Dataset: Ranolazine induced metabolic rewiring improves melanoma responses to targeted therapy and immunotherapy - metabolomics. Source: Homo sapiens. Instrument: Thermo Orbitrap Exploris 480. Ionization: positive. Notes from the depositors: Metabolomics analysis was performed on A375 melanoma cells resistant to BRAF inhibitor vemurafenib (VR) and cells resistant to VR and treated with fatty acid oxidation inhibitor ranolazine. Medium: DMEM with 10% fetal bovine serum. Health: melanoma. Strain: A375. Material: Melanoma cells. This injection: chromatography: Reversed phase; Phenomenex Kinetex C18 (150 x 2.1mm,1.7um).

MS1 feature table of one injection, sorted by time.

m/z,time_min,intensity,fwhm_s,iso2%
89.008,0.02,1.0e6,4,-
90.005,0.02,4.3e5,5,-
140.981,0.02,1.1e5,3,-
77.500,0.02,7.1e4,5,-
336.803,0.02,5.0e4,4,-
139.963,0.03,1.1e6,4,-
110.522,0.03,1.1e6,5,-
180.990,0.03,9.2e5,5,-
115.964,0.03,6.6e5,2,-
111.969,0.03,5.7e5,5,-
140.962,0.03,5.2e5,3,-
188.000,0.03,4.0e5,5,-
142.959,0.03,3.7e5,4,-
97.969,0.03,3.2e5,4,-
285.894,0.03,3.0e5,3,-
264.873,0.03,1.7e5,2,-
246.862,0.03,1.5e5,3,-
77.001,0.03,1.5e5,5,-
160.964,0.03,1.4e5,4,-
201.991,0.03,9.5e4,6,-
318.792,0.03,8.9e4,2,-
326.920,0.03,8.5e4,2,-
119.517,0.03,7.6e4,4,-
252.937,0.03,7.6e4,2,-
303.904,0.03,6.8e4,2,-
210.468,0.03,6.6e4,4,-
87.506,0.03,6.4e4,3,-
359.819,0.03,5.8e4,2,-
169.006,0.03,5.5e4,2,-
105.520,0.03,7.2e5,5,-
328.915,0.03,6.2e5,3,-
305.899,0.03,4.5e5,3,-
167.999,0.03,4.1e5,6,-
181.988,0.03,3.7e5,3,-
112.967,0.03,2.8e5,4,-
114.964,0.03,2.6e5,5,-
157.974,0.03,2.4e5,4,-
286.892,0.03,2.3e5,2,-
300.920,0.03,7.4e4,2,-
122.964,0.03,6.9e4,2,-
213.946,0.03,6.3e4,5,-
142.956,0.03,5.9e4,4,-
241.180,0.03,5.6e4,4,-
144.982,0.03,9.3e5,1,-
109.023,0.03,7.6e5,4,-
200.996,0.03,3.0e5,3,-
113.029,0.03,2.8e5,4,-
116.524,0.03,2.6e5,5,-
119.029,0.03,2.1e5,2,-
67.996,0.03,1.2e5,2,-
86.506,0.03,9.4e4,2,-
177.980,0.03,8.4e4,5,-
114.022,0.03,8.0e4,3,-
333.931,0.03,7.7e4,2,-
249.939,0.03,7.2e4,4,-
127.972,0.03,6.5e4,5,-
169.977,0.03,6.5e4,2,-
251.929,0.03,6.0e4,2,-
126.972,0.04,7.1e5,6,-
227.410,0.04,2.8e5,2,-
96.011,0.04,1.4e5,3,-
277.860,0.04,9.4e4,6,-
125.964,0.04,8.3e4,7,-
86.060,0.04,6.3e4,19,-
295.871,0.04,5.2e4,5,-
168.999,0.04,5.1e4,2,-
195.993,0.04,4.5e5,9,-
149.988,0.04,2.8e5,7,-
158.972,0.04,8.4e4,5,-
137.483,0.04,6.9e4,3,-
163.984,0.04,5.1e4,2,-
144.982,0.05,8.2e5,2,-
178.991,0.05,1.5e5,10,-
160.973,0.05,1.3e5,5,-
72.937,0.05,7.0e4,5,-
137.096,0.05,6.3e4,3,-
199.029,0.05,4.9e4,1,-
78.500,0.05,9.8e4,5,-
102.509,0.05,7.5e4,2,-
92.006,0.05,5.7e4,1,-
144.085,0.06,5.4e4,14,-
130.123,0.06,5.3e4,2,-
100.014,0.06,1.9e5,4,-
193.989,0.06,9.1e4,6,-
159.964,0.06,5.4e4,2,-
84.028,0.06,4.9e4,4,-
115.964,0.07,3.6e5,6,-
125.536,0.07,1.0e5,6,-
112.520,0.07,8.3e4,7,-
224.989,0.07,7.2e4,11,-
127.112,0.07,5.9e4,6,-
119.536,0.07,1.1e5,4,-
117.055,0.07,6.5e4,31,-
119.014,0.07,6.2e4,8,-
170.488,0.08,8.0e4,6,-
267.232,0.08,6.8e4,33,-
225.196,0.08,6.3e4,1,-
98.060,0.08,6.2e4,33,-
155.967,0.08,5.3e4,2,-
156.138,0.08,5.1e4,1,-
